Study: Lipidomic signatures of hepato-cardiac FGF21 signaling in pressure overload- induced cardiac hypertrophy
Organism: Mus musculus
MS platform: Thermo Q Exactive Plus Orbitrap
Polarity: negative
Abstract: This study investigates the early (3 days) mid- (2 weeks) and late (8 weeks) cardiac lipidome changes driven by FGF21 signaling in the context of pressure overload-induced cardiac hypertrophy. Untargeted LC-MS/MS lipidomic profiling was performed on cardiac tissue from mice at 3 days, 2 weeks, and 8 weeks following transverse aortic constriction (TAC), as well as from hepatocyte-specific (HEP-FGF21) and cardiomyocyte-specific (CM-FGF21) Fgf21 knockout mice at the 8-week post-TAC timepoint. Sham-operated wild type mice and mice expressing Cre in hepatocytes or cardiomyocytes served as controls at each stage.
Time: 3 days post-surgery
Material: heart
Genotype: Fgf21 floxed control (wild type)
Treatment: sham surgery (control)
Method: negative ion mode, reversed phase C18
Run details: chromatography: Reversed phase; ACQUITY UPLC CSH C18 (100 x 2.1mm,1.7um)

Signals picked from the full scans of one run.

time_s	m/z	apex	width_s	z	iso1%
18	220.8867	1.2e5	3	-	-
18	222.8838	7.6e4	4	-	-
33	531.0132	1.7e5	9	-	-
33	208.9839	1.3e5	10	-	-
33	165.0184	8.4e4	9	-	-
33	212.9973	6.4e4	14	-	-
35	206.9878	3.1e5	6	-	-
35	171.0651	2.4e5	8	-	-
35	185.0808	1.1e5	10	-	-
35	159.0649	1.0e5	10	-	-
35	231.0094	9.2e4	11	-	-
35	152.9957	8.6e4	16	-	-
35	157.0494	8.1e4	9	-	-
35	215.0918	8.0e4	11	-	-
35	353.0044	6.9e4	14	-	-
37	178.9766	3.1e5	9	-	-
37	244.9637	3.0e5	6	-	-
37	173.0808	2.6e5	8	-	-
37	187.0965	2.4e5	8	-	-
37	231.9312	2.0e5	10	-	-
37	175.0269	1.8e5	8	-	-
37	454.9273	1.5e5	6	-	-
37	211.0967	1.1e5	6	-	-
37	187.0816	1.1e5	7	-	-
37	201.9566	1.1e5	7	-	-
37	245.9646	1.1e5	6	-	-
37	187.9408	1.0e5	7	-	-
37	262.9095	1.0e5	11	-	-
37	179.0125	7.9e4	11	-	-
39	159.8925	3.0e5	14	-	-
39	160.8914	2.8e5	16	-	-
39	306.9096	2.1e5	18	-	-
39	500.9202	2.1e5	8	1	48
39	156.8936	2.0e5	19	-	-
39	263.9173	1.7e5	11	-	-
39	164.8942	1.6e5	10	-	-
39	161.8927	1.5e5	14	-	-
39	291.9470	1.5e5	5	-	-
39	190.8873	1.4e5	15	-	-
39	228.8533	1.3e5	7	-	-
39	175.9675	1.2e5	10	-	-
39	290.9500	1.2e5	7	-	-
39	198.9409	1.2e5	15	-	-
39	262.9301	1.0e5	7	-	-
39	203.9401	8.9e4	12	-	-
39	184.8887	7.8e4	18	-	-
39	200.9391	7.6e4	17	-	-
39	289.9430	7.1e4	9	-	-
40	204.9395	1.8e5	16	-	-
40	158.8919	1.5e5	16	-	-
40	239.1649	1.2e5	4	-	-
40	202.9387	1.1e5	12	-	-
40	188.8866	8.4e4	21	-	-
40	187.8877	8.1e4	16	-	-
40	215.1645	7.4e4	4	-	-
40	215.1281	6.1e4	11	-	-
41	297.8785	2.3e5	11	-	-
41	201.9398	9.8e4	23	-	-
41	211.0869	8.0e4	4	-	-
41	197.1538	6.6e4	7	-	-
42	202.8621	1.2e5	16	-	-
42	203.8565	6.8e4	17	-	-
42	173.1171	6.5e4	9	-	-
43	241.1806	2.0e5	5	1	13
43	253.1445	9.8e4	7	-	-
43	430.2814	9.2e4	5	-	-
43	177.0909	7.8e4	4	-	-
43	256.9063	3.2e5	18	-	-
43	223.1697	2.4e5	6	1	17
43	214.0502	1.4e5	5	-	-
43	243.9135	7.0e4	35	-	-
43	412.2708	6.6e4	4	-	-
45	267.1967	2.0e5	7	-	-
45	391.1073	1.4e5	5	-	-
45	265.1480	1.4e5	7	1	28
45	376.0986	1.3e5	5	-	-
45	241.1442	1.1e5	6	-	-
45	438.0991	9.1e4	5	-	-
45	409.0965	9.0e4	4	-	-
45	392.0940	8.6e4	5	-	-
45	475.1316	8.5e4	4	-	-
45	510.0793	6.7e4	5	-	-
45	309.1653	6.7e4	6	-	-
45	199.1695	1.2e5	5	-	-
45	339.0545	1.2e5	4	-	-
45	422.1045	1.0e5	4	-	-
45	308.9047	8.5e4	9	-	-
45	587.3595	8.2e4	3	-	-
45	396.0994	7.9e4	5	-	-
45	552.0763	7.2e4	4	-	-
45	235.1335	7.0e4	5	-	-
45	154.0622	6.5e4	5	-	-
46	456.2971	1.6e5	6	1	48
46	482.3126	1.1e5	5	-	-
46	421.1559	7.4e4	5	-	-
46	422.8863	6.7e4	11	-	-
47	249.1859	8.1e4	5	-	-
47	373.1430	7.1e4	4	-	-
47	311.2231	6.9e4	9	-	-
47	313.2389	6.3e4	7	-	-
47	243.1963	2.4e5	5	1	18
47	432.2970	1.4e5	5	1	24
47	293.2123	9.8e4	5	-	-
47	183.8550	8.2e4	4	-	-
48	414.2868	1.1e5	7	1	29
48	199.8637	1.0e5	15	-	-
48	197.8557	9.2e4	12	-	-
49	269.2125	3.1e5	6	1	20
49	311.1638	2.0e5	6	1	16
49	216.8454	9.6e4	22	-	-
49	234.8195	8.7e4	13	-	-
49	202.8582	8.2e4	14	-	-
49	221.8292	6.3e4	11	-	-
50	287.9038	3.0e5	37	1	25
50	458.3130	3.0e5	5	1	23
50	219.8322	2.1e5	14	-	-
50	421.8854	1.5e5	23	-	-
50	488.0811	8.2e4	5	-	-
50	548.1390	7.8e4	5	-	-
50	157.8997	7.1e4	31	-	-
50	555.2731	6.7e4	5	-	-
51	277.8748	1.2e5	12	-	-
51	417.8762	7.3e4	7	-	-
51	394.2967	6.9e4	5	-	-
52	239.1650	1.6e5	5	-	-
52	161.9123	1.3e5	18	-	-
52	401.8811	2.0e5	13	1	31
52	295.2215	1.1e5	6	-	-
52	498.2630	7.9e4	5	-	-
54	229.8612	1.8e5	37	-	-
54	562.3157	1.8e5	7	1	35
54	386.2378	8.5e4	6	-	-
54	177.9020	7.5e4	46	-	-
54	220.8868	1.6e5	3	-	-
54	324.8980	1.5e5	18	-	-
54	222.8838	1.3e5	5	-	-
54	466.3177	1.2e5	10	-	-
54	322.7981	6.9e4	27	-	-
54	230.9875	6.7e4	11	-	-
55	233.1543	2.8e5	6	-	-
55	297.8786	1.8e5	13	-	-
55	512.2996	1.6e5	6	-	-
55	256.9552	9.2e4	33	-	-
55	245.0040	8.3e4	9	-	-
55	212.9971	7.8e4	9	-	-
56	416.3023	2.3e5	6	-	-
56	552.3103	1.8e5	6	1	28
56	726.3112	1.7e5	7	1	40
56	761.2601	1.3e5	6	-	-
56	760.2621	7.3e4	6	-	-
56	372.3127	7.0e4	4	-	-
57	277.2174	1.1e5	10	-	-
57	327.2335	8.9e4	7	-	-
57	638.2591	7.2e4	5	-	-
58	332.8272	1.6e5	23	-	-
58	673.2077	1.1e5	4	-	-
58	640.3263	9.1e4	7	-	-
58	301.9559	7.3e4	21	-	-
58	295.0013	6.7e4	18	-	-
59	241.1806	1.4e5	6	-	-
59	212.9971	9.8e4	4	-	-
59	415.0214	9.1e4	8	-	-
59	547.0218	7.7e4	13	-	-
59	1043.6116	7.2e4	4	-	-
59	633.0366	7.0e4	6	-	-
59	183.0064	6.9e4	14	-	-
59	240.8705	6.6e4	36	-	-
59	206.9879	1.2e5	43	-	-
59	368.9997	7.9e4	14	-	-
59	230.9882	7.5e4	13	-	-
59	463.0227	7.0e4	16	-	-
60	442.3179	3.0e5	7	1	30
60	189.0071	9.8e4	56	-	-
60	556.3261	9.3e4	6	-	-
60	398.3281	6.4e4	4	-	-
61	340.2038	1.6e5	8	-	-
61	267.1968	1.4e5	4	-	-
61	551.0336	7.1e4	14	-	-
61	315.0279	6.2e4	12	-	-
62	504.3101	3.0e5	8	1	24
62	650.2831	1.1e5	7	-	-
62	492.3336	9.1e4	6	-	-
62	321.0182	7.3e4	24	-	-
62	636.2307	6.8e4	8	-	-
62	362.2380	6.1e4	5	-	-
62	713.2601	1.4e5	8	1	36
62	678.3103	1.4e5	8	1	59
62	417.0172	8.9e4	4	-	-
62	504.2999	8.1e4	8	-	-
62	488.3048	8.1e4	6	-	-
62	1083.6643	6.7e4	5	1	64
63	303.2333	1.2e5	7	-	-
63	712.2621	9.3e4	9	-	-
63	245.0041	8.4e4	6	-	-
64	526.2945	2.2e5	10	1	33
64	188.0918	1.5e5	14	-	-
64	424.3440	1.0e5	5	-	-
64	297.2372	9.2e4	7	-	-
64	325.2390	8.8e4	7	-	-
64	289.0117	6.6e4	24	-	-
64	349.8172	6.5e4	24	-	-
65	526.3154	2.4e5	7	1	27
65	514.3202	7.9e4	8	-	-
65	543.0466	6.2e4	17	-	-
66	250.1448	1.2e5	6	-	-
66	617.2618	6.4e4	6	-	-
66	359.8461	1.1e5	20	-	-
67	402.8815	7.6e4	9	-	-
67	212.9974	7.6e4	6	-	-
68	249.1495	1.1e5	6	-	-
68	552.3316	8.4e4	9	-	-
69	242.9057	6.2e4	8	-	-
70	197.8558	7.6e4	9	-	-
71	401.8812	1.9e5	9	-	-
74	321.2204	2.0e5	9	-	-
74	690.2599	1.7e5	7	-	-
74	233.0039	1.5e5	18	-	-
74	450.3594	1.0e5	6	-	-
74	269.2124	9.7e4	7	-	-
74	712.4054	9.5e4	7	-	-
74	959.6115	8.9e4	3	-	-
74	307.0024	7.9e4	18	-	-
74	305.0032	7.8e4	11	-	-
74	517.0310	7.7e4	14	-	-
74	195.0063	7.0e4	7	-	-
74	344.9982	6.4e4	6	-	-
74	527.0150	6.2e4	16	-	-
74	341.8578	2.8e5	15	-	-
74	170.9863	1.7e5	39	-	-
74	365.0247	1.2e5	6	-	-
74	670.2894	1.1e5	7	-	-
74	152.9956	1.1e5	15	-	-
74	387.0269	8.3e4	18	-	-
74	331.0028	8.0e4	13	-	-
74	245.0039	7.8e4	5	-	-
74	399.0104	7.8e4	12	-	-
74	266.9899	6.6e4	14	-	-
74	429.0370	6.1e4	33	-	-
75	480.3003	2.3e5	7	1	41
75	226.9943	1.3e5	18	-	-
75	209.0036	1.3e5	11	-	-
75	392.8385	1.2e5	8	-	-
75	186.9977	1.1e5	11	-	-
75	194.9878	1.0e5	14	-	-
75	212.9973	1.0e5	21	-	-
75	353.0248	8.8e4	15	-	-
75	451.0391	8.4e4	10	-	-
75	171.0063	7.6e4	12	-	-
75	501.0368	7.4e4	14	-	-
75	397.0112	6.8e4	9	-	-
75	453.0184	6.7e4	12	-	-
76	608.3189	1.9e5	7	-	-
76	400.3437	1.6e5	7	-	-
76	343.8532	1.5e5	10	-	-
76	1061.6802	1.3e5	8	-	-
76	351.0091	1.3e5	14	-	-
76	643.2544	1.1e5	7	-	-
76	301.2388	1.1e5	6	-	-
76	939.6669	1.1e5	6	1	55
76	273.0169	1.0e5	14	-	-
76	465.0179	9.3e4	14	-	-
76	398.3282	9.3e4	5	-	-
76	223.0193	9.1e4	9	-	-
76	349.0134	8.6e4	8	-	-
76	187.9772	8.0e4	7	-	-
76	337.0298	8.0e4	14	-	-
76	529.0312	8.0e4	11	-	-
76	645.0377	7.8e4	5	-	-
76	389.0060	7.5e4	17	-	-
76	369.0363	7.2e4	11	-	-
76	483.0089	7.2e4	18	-	-
76	204.9885	7.2e4	13	-	-
76	545.0253	7.1e4	13	-	-
76	532.2995	7.0e4	4	-	-
76	335.0141	6.8e4	11	-	-
76	495.0286	6.8e4	11	-	-
76	221.0036	6.3e4	14	-	-
76	260.9991	6.3e4	16	-	-
76	485.0247	6.2e4	19	-	-
76	609.0383	6.2e4	15	-	-
76	236.9987	6.2e4	6	-	-
76	264.1606	2.5e5	8	-	-
76	530.3026	1.7e5	7	-	-
76	188.9971	1.7e5	40	-	-
76	792.1838	1.3e5	7	-	-
76	230.9880	1.1e5	9	-	-
76	323.0137	1.0e5	19	-	-
76	162.9976	9.9e4	18	-	-
76	460.2839	9.6e4	7	-	-
76	419.0330	9.3e4	12	-	-
76	421.0122	7.9e4	14	-	-
76	469.0296	7.8e4	9	-	-
76	449.0237	7.5e4	11	-	-
76	565.0493	7.1e4	13	-	-
76	471.0090	6.8e4	8	-	-
76	219.0044	6.7e4	13	-	-
76	593.2627	6.2e4	7	-	-
77	624.3524	2.7e5	11	1	44
77	557.3211	9.4e4	6	-	-
77	383.0155	9.4e4	18	-	-
77	791.1855	9.2e4	8	-	-
77	625.0498	8.9e4	9	-	-
77	298.9963	8.5e4	39	-	-
77	320.9982	8.0e4	7	-	-
77	947.6113	7.6e4	4	-	-
77	519.0269	7.5e4	10	-	-
77	255.0261	6.6e4	9	-	-
77	236.9788	6.4e4	9	-	-
77	215.0130	6.4e4	13	-	-
77	481.0131	6.3e4	29	-	-
77	385.0313	6.2e4	41	-	-
77	621.0376	6.2e4	16	-	-
78	355.0202	1.2e5	13	-	-
78	1062.6830	1.0e5	6	-	-
78	536.3000	1.0e5	12	-	-
78	176.9970	1.0e5	36	-	-
78	506.3254	9.7e4	10	-	-
78	298.8657	8.8e4	11	-	-
78	287.0127	8.2e4	29	-	-
78	401.0059	8.0e4	17	-	-
78	423.0082	7.7e4	18	-	-
78	533.0429	7.5e4	13	-	-
78	437.0235	7.3e4	14	-	-
78	313.8630	6.8e4	12	-	-
78	313.0122	6.5e4	13	-	-
78	188.0918	2.2e5	9	-	-
78	248.9991	8.4e4	9	-	-
78	305.0232	8.2e4	16	-	-
78	230.9882	6.8e4	8	-	-
78	347.0140	6.8e4	14	-	-
78	281.0056	6.7e4	17	-	-
78	301.0119	6.7e4	17	-	-
78	487.0208	6.6e4	23	-	-
79	488.3597	1.5e5	7	1	38
79	299.2595	1.3e5	8	-	-
79	314.8609	1.1e5	16	-	-
79	327.2547	8.2e4	8	-	-
79	363.0095	7.3e4	13	-	-
79	515.0148	7.2e4	16	-	-
79	424.3439	6.9e4	6	-	-
79	965.6819	6.6e4	4	-	-
80	197.0022	8.2e4	15	-	-
80	426.3598	7.8e4	7	-	-
80	331.8293	6.4e4	35	-	-
80	295.2280	1.5e5	6	-	-
80	715.2764	6.5e4	12	-	-
81	584.3576	1.5e5	8	1	31
82	332.8273	1.4e5	16	-	-
82	650.3685	6.6e4	8	-	-
83	381.1962	8.1e4	5	-	-
83	287.9039	2.0e5	38	1	24
83	390.2691	1.6e5	7	-	-
83	592.3626	1.6e5	11	1	33
83	229.8612	1.2e5	40	-	-
83	562.3157	7.7e4	14	-	-
84	307.9077	6.9e4	4	-	-
85	283.7818	6.8e4	22	-	-
86	417.8764	7.8e4	21	-	-
87	401.8813	2.0e5	24	-	-
87	684.4102	1.5e5	8	-	-
87	450.3596	1.5e5	7	-	-
87	456.8332	7.7e4	26	-	-
89	219.8322	1.2e5	24	-	-
90	277.8749	7.3e4	26	-	-
90	596.3577	6.5e4	7	-	-
94	466.2943	8.9e4	8	-	-
94	300.7845	7.4e4	17	-	-
95	256.9065	2.2e5	24	-	-
96	199.8638	8.6e4	24	-	-
96	197.8558	8.4e4	23	-	-
96	202.8621	7.7e4	23	-	-
98	401.1431	2.3e5	6	1	19
100	260.8991	1.3e5	24	-	-
100	202.8583	6.1e4	24	-	-
101	161.9124	1.2e5	24	-	-
101	242.9057	7.8e4	23	-	-
103	349.8172	7.2e4	27	-	-
103	446.8043	6.2e4	24	-	-
104	377.1433	6.9e4	6	-	-
104	215.8453	3.2e5	39	-	-
104	297.2439	7.2e4	7	-	-
104	513.0191	6.2e4	24	-	-
105	301.9559	8.4e4	14	-	-
105	230.9880	6.1e4	8	-	-
106	508.3309	1.8e5	5	-	-
106	391.0024	6.7e4	32	-	-
106	429.0370	6.6e4	24	-	-
106	819.2168	1.2e5	8	-	-
106	636.3502	1.2e5	6	-	-
106	671.2863	7.4e4	6	-	-
106	595.0225	6.3e4	26	-	-
107	186.9978	1.2e5	11	-	-
107	820.2152	1.2e5	9	-	-
107	406.1457	9.5e4	6	-	-
107	321.0182	8.5e4	5	-	-
107	698.3207	8.0e4	7	-	-
107	740.4369	7.9e4	6	-	-
107	505.0118	7.3e4	27	-	-
107	303.0076	7.1e4	38	-	-
107	585.3525	6.9e4	5	-	-
